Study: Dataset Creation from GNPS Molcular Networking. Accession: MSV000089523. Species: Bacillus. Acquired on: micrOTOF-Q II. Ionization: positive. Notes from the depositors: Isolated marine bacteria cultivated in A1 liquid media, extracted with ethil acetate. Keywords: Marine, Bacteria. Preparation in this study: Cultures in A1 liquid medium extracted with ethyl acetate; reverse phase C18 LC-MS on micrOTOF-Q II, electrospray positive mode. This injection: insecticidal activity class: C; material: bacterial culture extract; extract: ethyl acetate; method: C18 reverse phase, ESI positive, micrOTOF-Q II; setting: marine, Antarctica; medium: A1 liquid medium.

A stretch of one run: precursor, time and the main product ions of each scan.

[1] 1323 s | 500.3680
++++ [over 50%]: 369.274
+++ [15 to 50%]: 258.238; 341.285; 351.260
++ [4 to 15%]: 95.078; 109.095; 121.104; 129.063; 253.101; 324.280; 327.383; 342.289; 352.272; 370.269; 371.279; 465.333; 498.275; 500.367

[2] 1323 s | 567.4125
++++ [over 50%]: 341.240
+++ [15 to 50%]: 101.016; 300.213; 311.164; 314.990; 317.177; 359.087; 365.048; 367.189; 436.394; 438.299; 439.196; 447.179; 454.333; 489.256; 547.318; 548.345; 565.415

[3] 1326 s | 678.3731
++++ [over 50%]: 678.379
++ [4 to 15%]: 90.042; 117.087; 265.134; 288.205; 361.077; 379.208; 381.155; 382.157; 439.203; 515.330; 542.128; 542.918; 544.333; 645.684; 660.445; 664.477; 676.300

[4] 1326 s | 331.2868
++++ [over 50%]: 107.082; 295.241
+++ [15 to 50%]: 89.037; 95.079; 102.088; 118.048; 145.104; 147.115; 201.101; 257.114; 265.191; 273.078; 278.299; 279.234; 295.164; 312.301; 314.128; 314.266

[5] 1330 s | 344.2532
++++ [over 50%]: 305.012; 327.081
+++ [15 to 50%]: 97.062; 101.076; 118.087; 131.073; 146.066; 171.096; 276.055; 279.094; 290.248; 299.054; 299.203; 302.998; 308.051; 309.237; 315.143; 342.243

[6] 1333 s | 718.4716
++++ [over 50%]: 718.471
+++ [15 to 50%]: 506.312; 619.400
++ [4 to 15%]: 101.016; 393.233; 419.211; 460.320; 507.319; 716.505
+ [up to 4%]: 121.098; 156.076; 322.232; 468.278; 573.397; 579.298; 610.202; 620.405; 697.533

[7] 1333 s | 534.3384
++++ [over 50%]: 335.234; 353.242; 480.312; 498.328
+++ [15 to 50%]: 291.192; 293.163; 312.090; 354.259; 481.304; 501.368; 532.372
++ [4 to 15%]: 280.121; 343.142; 344.376; 355.256; 424.259; 499.418; 515.373

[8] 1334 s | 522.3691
++++ [over 50%]: 522.362
+++ [15 to 50%]: 288.090; 520.169
++ [4 to 15%]: 270.071; 278.126; 304.228; 312.126; 330.112; 343.115; 344.066; 347.276; 362.230; 391.246; 392.252; 394.246; 409.257; 503.217; 520.298

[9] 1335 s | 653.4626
++++ [over 50%]: 100.071; 110.058; 119.080; 259.073; 283.152; 296.179; 325.196; 338.094; 355.315; 383.234; 386.216; 412.216; 441.283; 456.484; 479.293; 480.819; 541.215; 638.344

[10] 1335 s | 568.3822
++++ [over 50%]: 122.109; 133.087; 270.034; 283.177; 299.182; 327.193; 355.263; 356.258; 371.240; 374.266; 395.184; 397.236; 415.249; 425.352; 441.268; 503.328; 550.384; 566.368

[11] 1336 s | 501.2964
++++ [over 50%]: 501.303
+++ [15 to 50%]: 369.281
++ [4 to 15%]: 98.979; 101.066; 109.065; 126.077; 258.240; 262.116; 284.167; 324.261; 327.302; 341.271; 351.260; 356.330; 370.271; 433.330; 482.378; 499.298

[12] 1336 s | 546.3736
++++ [over 50%]: 323.269; 327.203; 371.235; 409.161; 460.229; 502.780; 517.292; 543.425; 544.184; 544.308
+++ [15 to 50%]: 107.959; 131.067; 306.145; 315.148; 342.211; 432.686; 474.188; 527.340

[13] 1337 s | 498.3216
++++ [over 50%]: 299.249; 369.269
+++ [15 to 50%]: 110.101; 266.131; 275.153; 300.257; 317.263; 327.277; 351.275; 356.312; 370.271; 416.045; 439.337; 465.225; 481.329; 482.417; 496.321; 498.314

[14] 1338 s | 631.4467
++++ [over 50%]: 95.075; 133.088; 273.696; 305.110; 307.186; 327.192; 332.179; 335.087; 385.242; 441.262; 459.289; 471.186; 480.779; 529.245; 615.368; 622.922; 629.263; 631.451

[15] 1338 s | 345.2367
++++ [over 50%]: 105.066
+++ [15 to 50%]: 115.045; 116.984; 126.095; 129.053; 136.976; 305.017; 309.175; 315.108; 327.277; 328.119; 331.142; 339.051; 343.164
++ [4 to 15%]: 120.084; 270.959; 323.050; 325.017

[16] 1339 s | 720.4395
++++ [over 50%]: 395.329; 441.341
+++ [15 to 50%]: 101.021; 263.077; 355.322; 362.785; 365.199; 377.309; 393.245; 397.127; 397.348; 423.315; 437.346; 442.334; 604.533; 703.407; 717.460; 718.465

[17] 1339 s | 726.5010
++++ [over 50%]: 344.251; 383.246; 496.336; 537.485; 609.435; 723.415; 724.461
+++ [15 to 50%]: 102.084; 285.060; 302.123; 313.276; 335.238; 345.259; 547.151; 588.769; 591.059; 591.403; 593.420

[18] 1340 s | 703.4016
++++ [over 50%]: 341.240; 344.250; 454.324; 494.316; 567.409
+++ [15 to 50%]: 324.152; 335.230; 342.236; 345.241; 363.222; 381.234; 441.321; 568.417; 607.400; 608.387; 684.487
++ [4 to 15%]: 424.321; 687.485

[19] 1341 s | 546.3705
++++ [over 50%]: 119.086; 273.208; 281.232; 327.250; 371.229; 415.330; 432.264; 459.281; 477.305; 544.347
+++ [15 to 50%]: 117.098; 275.136; 283.164; 344.220; 407.252; 476.303; 503.322; 544.183

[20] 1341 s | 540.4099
++++ [over 50%]: 292.061; 299.254; 523.390; 538.306
+++ [15 to 50%]: 99.070; 268.213; 279.162; 369.384; 371.116; 393.177; 411.252; 442.238; 461.374; 484.278; 501.336; 508.195; 522.603; 524.364

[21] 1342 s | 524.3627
++++ [over 50%]: 133.079; 327.193; 339.182; 371.221; 415.260; 491.363; 522.365
+++ [15 to 50%]: 162.136; 283.167; 316.182; 387.289; 393.320; 417.266; 425.207; 473.353; 520.331; 521.309; 522.182

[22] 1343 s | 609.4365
++++ [over 50%]: 95.082; 117.091; 283.179; 288.233; 311.302; 323.247; 353.148; 355.301; 371.233; 399.220; 477.239; 485.283; 513.395; 547.319; 575.255; 591.356; 592.404; 607.415

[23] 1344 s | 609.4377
++++ [over 50%]: 292.121; 311.302; 312.306; 327.200; 332.280; 353.197; 355.303; 397.236; 398.100; 473.285; 479.389; 591.371; 591.943; 606.470; 607.406
+++ [15 to 50%]: 261.116; 320.076; 481.779

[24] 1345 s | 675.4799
++++ [over 50%]: 117.089; 309.187; 311.294; 327.224; 371.236; 658.446; 658.962; 675.481
+++ [15 to 50%]: 105.064; 109.093; 274.182; 323.238; 333.115; 435.029; 459.892; 525.058; 546.839; 673.505

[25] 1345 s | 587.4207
++++ [over 50%]: 307.212; 311.284; 327.208; 355.312; 385.186; 426.210; 459.275; 485.297; 570.392; 572.399; 585.400
+++ [15 to 50%]: 97.093; 331.179; 363.189; 426.371; 501.291; 503.294; 542.175

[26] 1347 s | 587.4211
++++ [over 50%]: 95.084; 270.040; 304.096; 309.189; 311.282; 328.196; 338.110; 341.993; 387.146; 397.239; 417.356; 441.264; 461.383; 503.293; 520.328; 547.331; 584.321; 585.160

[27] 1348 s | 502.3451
++++ [over 50%]: 105.062; 133.095; 273.219; 283.169; 327.192; 459.299
+++ [15 to 50%]: 265.127; 267.191; 275.079; 285.253; 300.190; 304.243; 356.278; 359.273; 372.066; 410.222; 434.101; 460.263

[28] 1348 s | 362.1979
++++ [over 50%]: 294.138; 306.139
+++ [15 to 50%]: 103.049; 105.054; 107.030; 107.086; 109.050; 113.091; 116.047; 119.088; 121.095; 134.048; 270.101; 280.049; 307.140; 308.114; 330.153; 331.270

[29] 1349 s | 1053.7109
++++ [over 50%]: 1053.710
+++ [15 to 50%]: 351.254; 369.266; 482.358
++ [4 to 15%]: 352.255; 370.274; 371.310; 372.328; 381.205; 464.337; 469.269; 484.398; 485.460; 548.293; 578.417; 595.476; 596.464; 694.535

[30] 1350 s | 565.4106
++++ [over 50%]: 265.165; 327.199; 547.323; 563.306
+++ [15 to 50%]: 95.080; 117.092; 133.080; 298.125; 309.167; 311.299; 355.306; 357.135; 378.249; 388.252; 428.270; 459.267; 476.302; 565.412

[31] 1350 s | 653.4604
++++ [over 50%]: 133.082; 315.732; 355.319; 397.242; 565.902; 635.941; 636.467; 653.463
+++ [15 to 50%]: 311.286; 319.258; 348.195; 353.203; 371.243; 372.166; 399.116; 449.159; 474.342; 529.347

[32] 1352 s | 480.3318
++++ [over 50%]: 283.180; 284.185; 322.224; 326.980; 339.299; 366.201; 415.223; 447.220; 462.122
+++ [15 to 50%]: 130.037; 131.085; 273.213; 313.139; 327.177; 351.998; 355.266; 459.267; 478.268

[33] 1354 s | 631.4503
++++ [over 50%]: 265.163; 319.208; 355.320; 393.187; 397.239; 503.307; 629.192; 631.451
+++ [15 to 50%]: 133.082; 277.126; 298.084; 305.201; 309.194; 327.149; 371.212; 525.293; 547.210; 629.439

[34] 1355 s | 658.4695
++++ [over 50%]: 101.056
+++ [15 to 50%]: 102.057; 122.036; 289.160; 330.155; 398.160; 414.226; 432.206; 641.458
++ [4 to 15%]: 185.887; 296.144; 310.187; 333.223; 370.870; 428.210; 486.159; 566.247; 569.097

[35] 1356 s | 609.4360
++++ [over 50%]: 133.088; 309.188; 311.279; 353.227; 395.236; 485.283; 591.373; 592.377
+++ [15 to 50%]: 265.185; 356.328; 397.233; 463.293; 488.381; 531.430; 547.321; 589.233; 590.412; 594.407

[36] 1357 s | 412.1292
++++ [over 50%]: 412.129
+++ [15 to 50%]: 296.099; 344.069; 356.060
++ [4 to 15%]: 115.015; 115.073; 297.096; 298.101; 318.141; 327.072; 343.136; 345.084; 346.066; 357.066; 358.049
+ [up to 4%]: 250.106; 264.100; 410.215

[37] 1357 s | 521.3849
++++ [over 50%]: 288.086; 519.196
+++ [15 to 50%]: 108.046; 267.159; 289.089; 295.695; 312.306; 327.210; 344.072; 363.223; 384.227; 397.252; 423.057; 459.280; 464.315; 468.198; 484.333; 503.300

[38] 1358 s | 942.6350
++++ [over 50%]: 310.058; 334.015; 407.282; 444.333; 447.137; 463.286; 471.150; 487.180; 493.145; 503.312; 557.242; 567.347; 620.347; 656.282; 684.286; 752.238; 771.182; 787.180

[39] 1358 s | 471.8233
++++ [over 50%]: 285.243
+++ [15 to 50%]: 95.083; 105.070; 148.114; 282.185; 283.261; 312.974; 325.057; 328.051; 329.165; 339.163; 350.270; 372.215; 384.736; 411.286; 413.126; 419.312; 459.280

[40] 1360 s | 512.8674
++++ [over 50%]: 95.007; 97.097; 98.980; 132.099; 133.078; 144.075; 265.253; 288.048; 299.169; 311.184; 339.288; 340.099; 341.291; 344.103; 363.240; 432.059; 470.376; 482.204

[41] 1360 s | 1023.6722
++++ [over 50%]: 1005.657; 1023.672
+++ [15 to 50%]: 321.218; 328.192; 329.193; 395.264; 434.292; 436.295; 441.276; 452.313; 667.428; 686.458; 1006.651; 1007.666
++ [4 to 15%]: 322.214; 339.235; 565.387; 680.419

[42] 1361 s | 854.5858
++++ [over 50%]: 104.985; 289.096; 327.191; 330.106; 334.171; 352.216; 354.929; 372.162; 374.072; 406.174; 422.147; 440.183; 449.091; 542.151; 595.392; 647.312; 839.557; 854.590

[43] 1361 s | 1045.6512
++++ [over 50%]: 1045.652
++ [4 to 15%]: 900.530; 985.600; 1028.603
+ [up to 4%]: 108.043; 120.053; 363.206; 410.256; 429.113; 474.280; 549.095; 603.374; 610.173; 686.452; 713.481; 801.449; 932.566; 1026.708

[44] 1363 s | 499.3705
++++ [over 50%]: 327.288
+++ [15 to 50%]: 109.093; 123.115; 144.076; 268.043; 311.305; 318.192; 328.304; 339.164; 356.244; 367.188; 422.318; 427.287; 459.283; 497.371; 499.376
++ [4 to 15%]: 105.078; 271.143

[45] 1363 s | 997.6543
++++ [over 50%]: 313.218; 314.215; 426.305; 638.453; 997.653
+++ [15 to 50%]: 539.382; 639.453; 685.456; 686.437; 980.635
++ [4 to 15%]: 285.211; 413.278; 441.282; 442.262; 526.340; 572.374; 667.461; 887.576

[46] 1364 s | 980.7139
++++ [over 50%]: 89.054; 118.101; 277.093; 324.071; 328.968; 360.108; 387.144; 420.290; 430.123; 456.372; 505.076; 508.347; 519.195; 542.335; 552.302; 562.243; 642.979; 655.197

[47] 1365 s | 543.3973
++++ [over 50%]: 393.198; 394.192
+++ [15 to 50%]: 510.221
++ [4 to 15%]: 105.066; 133.086; 270.028; 299.143; 309.213; 355.313; 382.165; 395.196; 415.248; 459.277; 460.291; 503.324; 511.216; 525.421; 541.404

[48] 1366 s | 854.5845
++++ [over 50%]: 134.086; 285.222; 363.166; 381.863; 420.177; 442.332; 443.223; 468.935; 532.255; 556.383; 569.362; 585.357; 644.429; 688.462; 732.467; 838.555; 839.536
+++ [15 to 50%]: 415.079

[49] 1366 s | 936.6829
++++ [over 50%]: 287.078; 311.275; 341.232; 381.183; 487.225; 504.366; 506.305; 508.205; 509.192; 520.186; 548.190; 556.254; 561.404; 729.417; 802.665; 833.691; 903.823; 922.559

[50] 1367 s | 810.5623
++++ [over 50%]: 810.555
+++ [15 to 50%]: 133.085; 268.141; 278.967; 299.280; 353.239; 386.297; 400.143; 427.171; 434.844; 481.092; 495.310; 558.398; 610.260; 793.515; 794.521; 794.678; 795.560

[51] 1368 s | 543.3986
++++ [over 50%]: 393.193
+++ [15 to 50%]: 95.084; 117.090; 133.082; 265.160; 270.035; 292.055; 309.189; 311.290; 353.217; 377.179; 394.198; 459.279; 503.297; 510.208; 511.220; 541.326
++ [4 to 15%]: 109.103

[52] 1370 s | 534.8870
++++ [over 50%]: 109.092; 412.283; 532.397; 533.291
+++ [15 to 50%]: 95.004; 99.050; 156.143; 234.172; 264.095; 291.146; 325.010; 367.212; 380.085; 393.250; 415.252; 439.187; 514.393; 517.271

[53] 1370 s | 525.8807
++++ [over 50%]: 524.356
+++ [15 to 50%]: 103.050; 110.073; 270.032; 283.177; 299.123; 338.932; 339.284; 361.291; 386.241; 391.191; 459.278; 479.262; 483.319; 496.321; 510.141; 510.398; 524.187

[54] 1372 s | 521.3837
++++ [over 50%]: 133.086; 270.074; 288.087; 327.194; 503.312
+++ [15 to 50%]: 95.083; 105.065; 111.116; 177.121; 330.123; 353.205; 384.230; 391.161; 397.235; 415.257; 441.270; 504.325; 506.401

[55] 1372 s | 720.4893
++++ [over 50%]: 720.485
+++ [15 to 50%]: 494.317; 607.405
++ [4 to 15%]: 324.149; 381.227; 437.241; 448.314; 608.407
+ [up to 4%]: 105.067; 354.202; 363.232; 382.245; 449.176; 493.341; 495.311; 562.398; 643.419; 718.493

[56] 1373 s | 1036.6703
++++ [over 50%]: 337.212; 351.223; 355.224; 441.268; 464.315; 468.312; 680.466; 685.443; 1023.662; 1036.671
+++ [15 to 50%]: 328.180; 352.235; 450.299; 581.381; 686.451; 908.544; 1021.646; 1022.660

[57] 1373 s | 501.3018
++++ [over 50%]: 501.306
+++ [15 to 50%]: 327.290
++ [4 to 15%]: 309.183; 328.287; 432.276; 459.275
+ [up to 4%]: 98.982; 125.031; 258.083; 295.136; 332.159; 345.230; 391.412; 413.283; 433.309; 456.378; 464.282; 499.339

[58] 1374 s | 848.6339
++++ [over 50%]: 95.078; 299.250; 300.255
+++ [15 to 50%]: 133.081; 261.072; 273.173; 342.101; 356.119; 359.209; 372.257; 412.180; 423.296; 553.190; 623.233; 814.574; 831.483; 832.635; 833.586

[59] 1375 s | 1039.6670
++++ [over 50%]: 355.228; 468.307; 1039.662
+++ [15 to 50%]: 328.182; 337.209; 356.220; 395.263; 441.275; 450.291; 563.375; 572.352; 680.459; 681.477; 685.446; 686.451; 1021.646; 1023.667; 1024.668

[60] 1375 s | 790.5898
++++ [over 50%]: 603.529; 790.587
+++ [15 to 50%]: 604.548
++ [4 to 15%]: 291.221; 292.221; 307.148; 309.321; 339.282; 349.268; 483.355; 523.400; 533.327; 535.219; 543.185; 620.373; 766.409; 773.568; 774.553

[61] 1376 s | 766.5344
++++ [over 50%]: 575.500; 578.504; 749.498; 750.498
+++ [15 to 50%]: 133.088; 237.938; 329.142; 355.239; 379.282; 423.287; 448.239; 467.342; 507.330; 544.212; 559.155; 577.539; 599.412; 643.428

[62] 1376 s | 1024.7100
++++ [over 50%]: 1024.717
+++ [15 to 50%]: 1006.664
++ [4 to 15%]: 309.209; 322.212; 395.250; 396.272; 410.267; 441.278; 442.261; 455.291; 553.400; 667.418; 682.427; 685.431; 888.589; 1005.634; 1008.632; 1009.638

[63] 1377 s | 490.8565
++++ [over 50%]: 302.077; 334.127; 446.100; 474.228; 489.281
+++ [15 to 50%]: 105.036; 130.151; 266.068; 280.950; 281.210; 283.193; 299.111; 326.174; 327.197; 359.225; 360.205; 406.252; 468.269

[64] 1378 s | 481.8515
++++ [over 50%]: 98.986; 111.111; 131.078; 154.126; 279.236; 300.268; 301.152; 326.996; 327.090; 341.109; 342.308; 348.166; 368.010; 389.231; 430.332; 450.248; 462.188; 479.276

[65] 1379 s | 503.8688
++++ [over 50%]: 501.303; 502.302
+++ [15 to 50%]: 95.088; 107.086; 133.084; 276.107; 284.091; 293.198; 328.291; 339.141; 371.124; 379.130; 440.183; 459.245; 460.184; 470.317; 472.329; 484.311

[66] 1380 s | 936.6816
++++ [over 50%]: 97.099; 329.289; 369.266; 385.181; 389.117; 431.092; 480.219; 485.168; 491.127; 510.258; 531.337; 534.931; 613.069; 662.114; 681.400; 703.275; 778.046; 924.705

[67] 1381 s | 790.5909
++++ [over 50%]: 603.534; 790.585
+++ [15 to 50%]: 604.535; 773.544; 774.576
++ [4 to 15%]: 339.297; 389.279; 407.299; 477.240; 478.233; 581.265; 646.447; 647.542
+ [up to 4%]: 275.046; 293.270; 432.119; 483.355; 605.537

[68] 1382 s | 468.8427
++++ [over 50%]: 467.292
+++ [15 to 50%]: 105.069; 106.068; 117.070; 182.062; 267.164; 285.114; 291.211; 299.271; 358.085; 367.021; 373.261; 379.292; 385.171; 398.263; 406.242; 429.203; 452.256

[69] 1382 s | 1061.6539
++++ [over 50%]: 1061.646
+++ [15 to 50%]: 905.487; 999.612
++ [4 to 15%]: 279.120; 288.009; 359.123; 365.243; 429.172; 470.315; 483.180; 499.148; 500.141; 512.357; 597.151; 817.470; 948.548; 1000.628; 1001.603

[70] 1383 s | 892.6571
++++ [over 50%]: 145.085; 298.237; 309.896; 329.017; 356.317; 361.143; 365.259; 398.315; 423.180; 424.202; 481.159; 570.160; 650.405; 692.088; 712.688; 797.148; 833.467; 860.633

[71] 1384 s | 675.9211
++++ [over 50%]: 105.069
+++ [15 to 50%]: 661.440
++ [4 to 15%]: 131.081; 193.002; 308.134; 309.184; 313.172; 353.216; 372.987; 373.221; 380.273; 397.237; 447.185; 467.330; 511.368; 654.428; 673.341; 674.410

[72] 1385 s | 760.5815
++++ [over 50%]: 760.576
+++ [15 to 50%]: 725.554; 743.561
++ [4 to 15%]: 95.084; 131.106; 153.049; 168.062; 279.227; 285.064; 312.216; 358.272; 397.257; 432.163; 638.475; 641.161; 678.380; 698.980; 741.488

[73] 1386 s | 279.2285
++++ [over 50%]: 279.230
+++ [15 to 50%]: 95.061; 105.078; 137.132
++ [4 to 15%]: 103.050; 120.043; 131.088; 149.096; 262.087; 277.181
+ [up to 4%]: 261.743

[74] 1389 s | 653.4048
++++ [over 50%]: 105.069
++ [4 to 15%]: 106.072; 121.061; 373.213; 441.279; 651.420; 653.407
